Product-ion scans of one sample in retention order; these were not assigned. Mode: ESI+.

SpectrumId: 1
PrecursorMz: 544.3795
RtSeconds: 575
peak_mz: [183.065,137.060,165.054,192.141,253.073,184.072,432.244,240.119,147.045,124.087,175.015,193.116,159.147,199.097,264.130,246.107,296.254,227.088,210.182,181.125,93.071,166.063,269.099,150.090,190.122,149.093,177.084,376.387]
i: [100,74,49,23,20,15,15,14,14,12,11,11,10,10,9,9,9,9,9,8,8,8,8,8,8,8,7,7]

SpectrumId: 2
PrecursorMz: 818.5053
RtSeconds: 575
peak_mz: [818.506,184.074,758.475,332.189,397.193,185.078,757.487,816.516,275.131,333.185,314.181,357.130,309.133,316.184,533.283,146.982,759.485,190.130,337.192,761.435,86.094,168.103,449.298,247.138,403.275,814.569,219.171,306.105]
i: [100,48,18,10,10,6,6,5,5,4,4,4,4,4,4,4,4,3,3,3,3,3,3,3,3,3,3,3]

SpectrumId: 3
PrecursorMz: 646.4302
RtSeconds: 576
peak_mz: [646.431,586.412,234.148,534.298,587.409,474.282,280.150,281.155,644.416,283.118,241.109,262.141,236.157,278.135,223.092,171.016,235.155,207.065,224.094,322.162,225.114,589.361,363.166,362.157,264.152,535.303,413.253,267.120]
i: [100,17,15,12,10,10,10,9,6,6,5,4,4,4,4,3,3,3,3,3,3,3,3,3,3,2,2,2]

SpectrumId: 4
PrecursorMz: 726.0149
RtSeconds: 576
peak_mz: [366.190,306.172,669.444,184.073,146.981,324.184,666.484,668.501,545.451,337.275,723.428,175.133,307.177,164.994,117.091,563.378,233.174,478.314,523.479,670.436,542.490,544.504,367.190,384.208,260.163,667.490,302.218,505.328]
i: [100,97,96,65,37,29,26,26,19,19,16,16,15,13,12,12,12,12,12,11,11,11,11,10,10,10,9,9]

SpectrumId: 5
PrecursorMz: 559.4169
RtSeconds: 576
peak_mz: [177.088,193.121,309.204,281.170,178.088,199.096,448.265,337.236,197.079,441.315,207.135,336.138,237.140,282.174,311.216,236.127,209.146]
i: [100,38,18,13,12,10,9,9,7,6,6,6,5,5,5,5,4]

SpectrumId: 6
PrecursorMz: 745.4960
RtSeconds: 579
peak_mz: [385.272,184.072,745.496,685.478,364.255,663.494,93.069,361.275,607.511,359.251,664.495,119.084,742.568,386.278,686.493,379.216,162.952,107.089,135.112,633.372,185.076,687.482,380.225]
i: [100,77,44,27,13,11,9,8,8,7,7,7,6,6,6,6,6,4,4,4,4,4,4]

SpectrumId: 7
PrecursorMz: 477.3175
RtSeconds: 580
peak_mz: [477.316,365.189,163.115,153.057,123.044,165.094,144.997,123.119,180.190,219.096,253.126,338.890,236.124,270.084,378.310,212.221,256.298,402.233,366.204,267.120,357.318,359.305,393.313,207.134,339.285,311.289,306.183,417.288]
i: [100,30,12,11,11,10,10,9,8,8,8,8,7,7,7,7,7,7,6,6,6,6,6,6,6,6,6,6]

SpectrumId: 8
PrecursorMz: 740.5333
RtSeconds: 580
peak_mz: [184.073,737.444,738.447,663.494,599.497,379.220,740.539,337.171,600.495,664.494,439.241,677.415,362.158,551.369,107.086,491.343,185.075,665.499,239.052,509.317,267.167,283.113,277.144,598.496,617.407,505.365,472.806,146.979]
i: [100,62,39,37,36,20,15,15,14,11,11,11,10,10,10,9,9,8,7,7,7,7,7,6,6,6,6,6]

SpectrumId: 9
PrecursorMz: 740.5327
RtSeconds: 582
peak_mz: [184.073,737.440,663.483,738.444,599.493,313.275,379.222,146.981,337.169,551.365,600.518,677.417,560.395,682.467,221.042,247.090,601.512,135.114,408.407,523.466,180.033,324.184,348.148,679.458,147.114,107.082,295.164,484.286]
i: [100,29,22,18,17,16,12,11,9,9,8,8,6,6,6,5,5,5,5,5,5,5,5,5,5,5,4,4]

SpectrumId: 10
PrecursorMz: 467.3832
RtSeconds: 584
peak_mz: [190.086,191.092,208.099,368.345,298.237,125.080,125.021,224.067,195.175,181.082,213.069,311.285,179.067,283.144,209.113,222.041,108.082,283.264,178.160,165.110,226.110,408.251,308.159,95.086,162.090,242.282,239.119]
i: [100,25,23,18,15,13,12,11,11,10,10,10,10,9,9,9,9,9,9,9,9,9,8,8,8,7,7]

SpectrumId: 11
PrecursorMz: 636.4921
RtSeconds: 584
peak_mz: [335.195,317.189,336.200,289.188,311.296,205.175,184.076,290.173,260.129,234.145,280.153,318.188,278.151,335.240,408.268,296.144,279.145,337.214,244.170,329.173,595.349,602.493,124.083,274.141,353.208,633.542,368.229,524.282]
i: [100,42,26,24,22,15,14,11,9,9,9,8,8,8,8,7,7,7,7,6,6,6,6,6,6,6,6,6]

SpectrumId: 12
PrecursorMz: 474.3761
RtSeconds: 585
peak_mz: [155.071,127.077,197.077,169.086,362.227,363.235,137.058,125.059,109.064,153.055,167.066,360.214,123.080,380.338,388.280,250.101,154.054,149.062,141.094,125.121,413.292,457.431,293.937,207.097,435.294,185.081,138.130,285.198]
i: [100,36,31,25,24,22,19,16,15,15,13,12,12,12,10,10,9,9,9,8,8,8,8,8,7,7,7,7]

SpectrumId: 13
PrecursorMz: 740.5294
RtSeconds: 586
peak_mz: [184.074,599.503,600.508,313.269,601.518,663.492,305.152,738.441,155.007,737.439,362.166,682.469,551.353,203.178,557.523,728.525,560.389,186.077,695.449,332.306,185.075,163.957,561.402,118.101,740.520]
i: [100,20,12,10,7,7,6,6,6,6,5,5,5,5,5,5,5,4,4,4,4,4,4,4,4]

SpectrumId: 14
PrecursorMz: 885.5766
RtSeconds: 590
peak_mz: [495.296,413.268,496.305,184.092,497.307,415.264]
i: [100,47,25,6,5,5]

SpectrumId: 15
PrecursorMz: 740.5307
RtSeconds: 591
peak_mz: [184.074,663.492,599.500,379.224,664.491,380.217,600.499,491.348,740.523,146.981,685.480,278.140,737.495,725.574,666.480,601.517,665.521,737.440,313.271,241.070,516.529,449.303,558.483,603.467,283.215,421.225,542.489,492.347]
i: [100,48,43,39,38,33,19,18,16,15,15,15,14,14,13,13,12,12,12,10,10,10,10,9,9,9,9,9]

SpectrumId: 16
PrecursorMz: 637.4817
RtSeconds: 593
peak_mz: [477.320,317.186,335.197,465.331,353.204,271.181,336.201,577.460,289.198,223.179,311.292,381.275,318.187,206.171,363.268,637.479,298.165,307.201,214.123,260.131,391.255,337.195,190.122,281.140,336.273,223.150,423.283,388.250]
i: [100,88,83,40,38,34,29,23,20,19,19,18,17,17,15,15,14,13,13,11,11,11,11,10,10,10,10,9]

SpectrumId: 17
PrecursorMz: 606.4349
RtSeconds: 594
peak_mz: [606.435,336.180,276.159,322.164,434.289,258.149,235.132,217.123,382.185,190.124,277.161,323.173,364.176,337.182,448.296,218.127,494.315,294.172,189.130,436.299,495.313,383.197,259.154,236.136,245.113,149.095,505.356,234.148]
i: [100,82,81,57,47,46,44,30,19,19,17,16,16,14,13,13,13,11,11,11,10,9,9,8,8,8,8,7]

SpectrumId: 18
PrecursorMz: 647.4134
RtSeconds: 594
peak_mz: [647.410,281.139,645.433,587.389,235.133,299.152,263.127,262.149,251.088,535.302,237.141,588.400,205.099,586.408,282.148,283.163,475.272,245.116,79.056,644.481,534.307,589.412,264.129,533.318,135.088,301.147,150.061,365.208]
i: [100,28,26,21,21,12,11,9,7,7,7,7,7,6,6,6,6,5,5,5,4,4,4,4,4,4,3,3]

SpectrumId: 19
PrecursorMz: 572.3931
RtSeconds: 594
peak_mz: [572.391,512.370,460.267,239.056,248.125,213.075,207.097,193.121,461.302,569.428,264.124,251.124,237.112,209.119,400.232,221.051,177.055,125.024,513.377,222.049,570.440,295.187,247.101,178.062,331.231,271.121,245.042,317.187]
i: [100,24,22,15,14,14,12,12,11,10,10,10,9,9,9,8,8,8,8,8,8,8,7,7,7,7,7,7]

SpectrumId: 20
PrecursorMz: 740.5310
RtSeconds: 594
peak_mz: [184.072,663.492,599.506,491.349,600.504,664.501,379.222,313.275,360.180,551.364,241.067,380.222,666.495,355.192,300.163,490.320,146.982,239.234,552.372,305.151,185.076,143.083,572.482,366.170,420.204,203.177,376.334,87.048]
i: [100,55,36,21,17,16,14,11,10,9,7,7,7,6,6,6,6,6,6,6,5,5,5,5,5,5,5,5]

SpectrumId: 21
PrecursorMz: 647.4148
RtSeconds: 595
peak_mz: [647.410,281.139,587.386,645.440,644.395,475.260,589.410,235.132,251.093,645.589,223.094,588.406,263.127,406.295,278.140,203.135,535.283,585.420,206.085,282.148,589.507,239.127,290.152,590.401,283.172,645.394,171.024,474.281]
i: [100,21,20,20,19,18,15,11,11,9,9,9,8,8,8,8,8,7,7,7,7,7,7,7,7,7,6,6]

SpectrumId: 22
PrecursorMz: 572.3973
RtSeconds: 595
peak_mz: [177.088,461.301,193.118,572.396,239.054,247.107,331.234,359.230,223.132,248.088,149.060,570.440,427.303,337.241,207.100,151.076,360.217,167.070,213.074,240.058,569.439,264.121,309.201,377.255,462.287,177.051,248.134,295.118]
i: [100,88,86,74,60,54,53,47,42,41,37,31,27,26,26,25,22,21,20,19,19,17,16,15,15,14,14,14]

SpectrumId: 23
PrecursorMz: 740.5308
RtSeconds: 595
peak_mz: [184.073,663.493,599.501,664.493,491.349,600.510,146.983,379.222,313.272,725.551,380.225,300.156,551.366,601.520,492.339,259.088,542.488,509.350,685.473,683.475,305.155,330.277,203.176,682.472,552.364,314.273,351.173,309.181]
i: [100,65,60,30,21,18,13,13,13,12,10,10,10,9,8,7,7,6,6,6,6,6,6,6,6,5,5,5]

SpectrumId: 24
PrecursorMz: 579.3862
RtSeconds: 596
peak_mz: [579.387,577.379,467.266,468.264,465.237,518.342,519.357,577.454,219.102,520.434,376.243,177.088,477.148,211.096,193.083,225.199,170.081,214.076,228.023,575.525,238.105,294.174,347.187,576.437,409.196,398.318,167.101,337.248]
i: [100,27,19,8,6,4,4,4,3,3,3,3,3,3,3,3,2,2,2,2,2,2,2,2,2,2,2,2]

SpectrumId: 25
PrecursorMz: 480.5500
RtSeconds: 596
peak_mz: [480.547,222.115,194.119,168.111,257.145,478.526,175.038,121.107,269.305,134.100,285.043,212.147,140.068,212.126,223.219,299.056,404.413,425.185,462.361,377.186,290.109,477.525,204.090,256.293]
i: [100,8,7,6,5,4,4,4,3,3,3,3,3,3,3,3,3,3,2,2,2,2,2,2]

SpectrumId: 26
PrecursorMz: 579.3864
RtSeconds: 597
peak_mz: [579.384,577.365,467.255,523.325,465.246,393.180,307.200,468.252,167.105,519.372,355.134,164.089,517.357,466.242,109.103,405.223,411.192,169.051,245.135,221.099,411.238,295.156,577.457,115.080,243.072,335.114,465.301,233.123]
i: [100,14,12,7,6,4,4,3,3,3,3,2,2,2,2,2,2,2,2,2,2,2,2,2,2,2,2,2]

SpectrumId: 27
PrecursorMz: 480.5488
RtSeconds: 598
peak_mz: [480.548,478.538,176.124,478.413,256.267,109.103,195.121,207.120,153.091,209.057,256.295,237.107,236.178,107.085,464.401,140.125,149.134,336.177,164.104,151.070,189.114,229.269]
i: [100,9,5,5,5,4,4,4,4,4,4,4,4,3,3,3,3,3,3,3,3,3]

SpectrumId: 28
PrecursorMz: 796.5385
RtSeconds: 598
peak_mz: [796.544,184.074,728.515,725.567,793.499,794.546,543.509,185.076,727.575,726.555,667.481,146.983,164.007,794.471,792.600,653.549,573.425,793.587,308.112,523.508,481.378,544.501,480.230,730.531,86.106,668.509,149.100,365.158]
i: [100,80,19,17,15,14,12,12,12,10,10,10,8,8,8,7,7,7,6,6,6,6,6,6,6,6,5,5]

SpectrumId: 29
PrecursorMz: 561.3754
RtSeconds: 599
peak_mz: [561.375,559.518,237.112,310.305,449.247,209.116,238.120,236.133,450.251,474.352,501.351,96.092,255.126,559.402,448.271,558.379,389.230,390.277,451.281,501.395,387.247,393.311,450.481,558.442,304.195,367.197,447.314,559.454]
i: [100,53,47,8,8,7,7,6,6,6,5,5,5,5,5,5,5,5,4,4,4,4,4,4,4,4,4,4]

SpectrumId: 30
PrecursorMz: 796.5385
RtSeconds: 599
peak_mz: [184.074,796.549,793.496,728.519,725.552,667.476,794.514,726.574,365.162,729.531,792.493,86.094,655.497,146.981,124.999,375.209,684.421,113.056,727.573,542.510,525.230,133.103,738.480,792.558,356.284,794.611,313.092,521.315]
i: [100,52,17,14,12,11,10,9,8,8,7,7,7,6,6,6,6,6,5,5,5,5,5,5,5,5,5,5]

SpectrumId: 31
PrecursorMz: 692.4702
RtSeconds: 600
peak_mz: [692.471,184.073,632.453,689.515,549.485,610.469,228.085,633.452,498.338,302.154,690.529,520.324,185.074,309.271,268.123,200.092,208.072,690.473,82.038,119.053,632.558,359.232,550.482,139.115,581.345,487.417,489.513,429.264]
i: [100,67,52,15,14,14,13,13,11,10,10,7,7,7,7,6,6,5,5,5,5,5,5,4,4,4,4,4]

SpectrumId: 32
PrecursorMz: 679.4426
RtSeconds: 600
peak_mz: [679.444,677.427,477.316,478.319,330.168,256.093,663.468,331.175,252.133,247.205,554.431,245.114,677.509,312.157,676.563,338.347,283.167,185.086,334.240,622.396,637.477,237.066,273.228,496.266,393.153,551.321,197.079,340.153]
i: [100,24,18,14,12,10,10,9,8,8,8,8,7,7,7,7,6,6,6,6,6,6,6,6,6,6,6,6]

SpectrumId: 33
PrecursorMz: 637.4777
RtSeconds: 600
peak_mz: [577.455,269.150,223.145,381.278,353.206,423.284,465.333,578.463,311.160,637.480,553.417,363.268,335.194,311.297,441.300,466.332,291.232,251.136,525.349,382.276,354.213,329.177,307.198,283.263,177.110,442.294,635.439,364.269]
i: [100,92,91,73,66,60,56,36,33,30,27,26,25,23,23,23,19,16,16,15,15,14,13,12,11,11,11,10]

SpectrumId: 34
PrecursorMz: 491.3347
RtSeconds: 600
peak_mz: [491.336,379.214,488.364,363.181,361.191,172.859,155.083,267.083,290.793,352.241,306.128,319.801,273.796,280.872,331.815,297.279,233.853,408.803,293.032,354.808,489.433,289.789,211.165,311.217,204.798,403.241,488.314,380.198]
i: [100,22,12,10,9,8,8,7,7,7,7,7,6,6,6,6,6,6,6,6,5,5,5,5,5,5,5,4]

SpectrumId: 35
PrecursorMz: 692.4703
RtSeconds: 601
peak_mz: [692.466,632.449,184.072,633.453,549.487,610.470,611.465,520.314,211.061,634.446,498.346,521.323,580.350,549.382,550.508,636.413,452.338,191.095,689.511,450.280,340.208,564.430,386.213,500.939,125.002,228.095,193.049,335.185]
i: [100,42,30,20,15,14,14,13,8,7,6,4,4,4,4,4,3,3,3,3,3,3,3,3,3,3,3,2]

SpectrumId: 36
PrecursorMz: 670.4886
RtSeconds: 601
peak_mz: [610.471,498.340,284.147,228.087,211.063,396.277,339.226,611.474,456.301,308.148,340.213,266.135,668.432,311.298,667.658,302.156,311.146,507.418,200.091,386.213,386.300,326.161,470.353,499.342,358.221,256.158,255.087,415.293]
i: [100,68,48,35,28,26,25,23,20,19,19,16,15,15,14,14,14,14,13,13,12,12,11,11,11,11,10,10]

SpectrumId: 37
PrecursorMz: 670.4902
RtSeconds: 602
peak_mz: [610.465,228.086,182.082,284.148,211.062,498.335,611.466,414.288,308.146,452.335,339.228,340.210,396.276,256.160,386.222,499.343,612.472,237.077,210.078,507.421,255.085,456.288,336.147,312.299,267.125,368.277,509.401,668.495]
i: [100,47,46,38,36,32,32,31,30,30,30,29,25,23,21,20,18,17,17,17,15,15,14,14,13,13,13,12]

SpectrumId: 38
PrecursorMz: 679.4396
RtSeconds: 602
peak_mz: [679.439,477.318,677.419,313.162,221.077,195.101,676.464,618.419,239.086,257.112,495.261,619.432,677.468,617.402,358.165,311.147,269.155,607.385,664.449,282.120,255.086,353.222,269.094,303.157,395.317,551.314,107.052,175.081]
i: [100,37,21,13,11,10,9,9,9,9,8,8,8,8,8,7,7,7,7,6,6,6,6,6,6,5,5,5]

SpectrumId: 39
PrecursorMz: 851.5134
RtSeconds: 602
peak_mz: [851.518,309.134,807.993,781.553,791.506,780.547,184.073,849.502,286.011,351.140,217.111,369.158,576.505,488.213,267.007,659.443,219.129,268.010,287.005,364.193,185.091,263.132,847.529,680.376,587.540,666.478,695.444,467.231]
i: [100,47,24,24,20,17,15,13,12,11,11,10,10,9,9,9,8,8,8,8,8,7,7,7,7,7,7,7]

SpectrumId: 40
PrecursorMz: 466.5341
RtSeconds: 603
peak_mz: [466.534,215.151,209.112,238.111,343.151,259.122,464.445,279.174,136.112,251.129,293.164,256.155,407.376,235.094,151.045]
i: [100,9,8,8,8,7,7,6,6,6,6,5,5,5,4]

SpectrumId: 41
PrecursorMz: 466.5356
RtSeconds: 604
peak_mz: [466.532,293.175,236.108,404.310,206.205,179.114,419.267,251.162,464.191,189.043,195.098,410.191,264.244,405.101]
i: [100,7,6,6,5,5,5,5,5,4,4,4,4,4]

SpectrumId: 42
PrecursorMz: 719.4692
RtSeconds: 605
peak_mz: [184.073,719.468,575.507,576.507,659.441,185.078,125.001]
i: [100,32,14,11,5,5,5]

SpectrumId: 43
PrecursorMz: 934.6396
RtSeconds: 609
peak_mz: [527.299,637.299,693.363,749.425,471.237,581.238,694.364,415.174,750.429,528.303,638.305,731.417,934.636,675.353,582.240,583.362,619.288,639.425,563.225,472.240,732.419,751.429,676.358,805.487,416.178,695.366,640.433,529.304]
i: [100,88,86,76,64,57,41,36,35,33,30,28,26,24,22,21,17,15,15,15,13,12,11,11,11,9,7,7]

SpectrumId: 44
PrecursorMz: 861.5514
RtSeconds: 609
peak_mz: [415.173,527.300,471.237,861.555,528.300,581.236,563.225,472.241,619.291,416.181,675.345,731.414,582.239,637.299,732.430,676.355,638.302,620.290,583.245,693.365,583.369,564.227,843.541,473.235]
i: [100,90,78,34,29,28,24,23,22,14,14,12,12,12,9,9,7,7,7,7,5,5,4,4]

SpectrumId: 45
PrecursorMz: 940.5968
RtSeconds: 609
peak_mz: [940.598,695.365,639.309,528.300,582.244,416.173,527.298,472.235,583.243,417.174,473.240,750.434,471.238,415.170,638.300,620.298,404.206,581.241,751.431,732.419,637.304,529.300,565.234,733.419,694.374,530.320,677.362,937.652]
i: [100,8,7,6,6,6,5,5,5,4,4,4,4,4,4,3,3,3,3,3,3,3,2,2,2,2,2,2]

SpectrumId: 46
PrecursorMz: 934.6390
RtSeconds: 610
peak_mz: [527.299,693.362,637.301,471.237,581.238,749.425,415.176,731.415,528.305,638.305,675.352,694.366,750.428,582.240,934.635,619.290,583.362,472.241,639.425,563.228,416.180,695.372,676.356,732.418,805.487,640.430,620.295,219.175]
i: [100,62,61,59,57,47,42,29,26,26,24,24,23,21,19,18,18,16,16,15,10,10,10,10,7,7,6,6]

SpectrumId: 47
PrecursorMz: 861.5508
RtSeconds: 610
peak_mz: [415.174,471.235,527.298,861.549,581.236,528.305,731.414,637.299,563.228,675.351,472.234,416.177,582.239,619.293,583.360,800.525,676.357,620.295,323.145,858.546,859.537,564.237,638.294,378.192,379.200,529.309,473.242,163.111]
i: [100,84,79,61,32,31,22,22,21,20,19,17,13,11,10,9,9,9,8,7,6,6,6,6,6,6,5,5]

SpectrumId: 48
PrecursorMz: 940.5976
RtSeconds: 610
peak_mz: [940.597,751.421,528.310,639.305,404.202,694.359,464.230,582.246,638.305,472.240,417.181,527.298,583.239,695.370,732.424,640.306,415.171,637.306,422.216,621.296,677.371,750.417,936.651,585.373,405.212,675.347,937.585,221.192]
i: [100,6,6,5,4,4,3,3,3,3,3,3,3,3,3,2,2,2,2,2,2,2,2,2,2,2,2,2]

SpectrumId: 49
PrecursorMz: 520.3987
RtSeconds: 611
peak_mz: [250.143,520.398,278.136,296.147,232.135,191.106,408.275,190.124,251.148,149.096,209.118,237.112,163.111,297.149,121.100,279.137]
i: [100,35,25,24,15,15,15,10,10,8,6,5,5,5,4,4]

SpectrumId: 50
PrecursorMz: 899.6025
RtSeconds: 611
peak_mz: [899.606,219.177,351.946,593.402,896.566,340.034,205.147,552.271,605.427,816.636,343.170,158.087,781.487,719.566,329.163,721.482,843.541,261.194,490.239,875.590,897.509,457.321,595.397,726.495,231.195,759.573,523.357,325.006]
i: [100,22,10,10,9,8,8,8,8,8,7,7,7,6,6,6,6,6,6,6,6,5,5,5,5,5,5,5]

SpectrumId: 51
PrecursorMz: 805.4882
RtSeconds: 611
peak_mz: [184.073,747.504,415.180,471.235,745.475,527.299,802.532,805.499,528.302,623.500,601.524,803.526,146.982,335.124]
i: [100,13,12,11,11,10,8,6,6,5,5,5,5,5]

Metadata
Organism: Homo sapiens
Acquired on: maXis
Preparation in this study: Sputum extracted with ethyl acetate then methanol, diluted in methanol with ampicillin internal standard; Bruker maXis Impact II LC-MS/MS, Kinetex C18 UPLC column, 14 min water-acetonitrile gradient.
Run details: extract: ethyl acetate and methanol; clinical group: cystic fibrosis; material: sputum; method: Bruker maXis Impact II, C18 reversed-phase LC-MS/MS
Project: Longitudinal CF Sputum Samples
MassIVE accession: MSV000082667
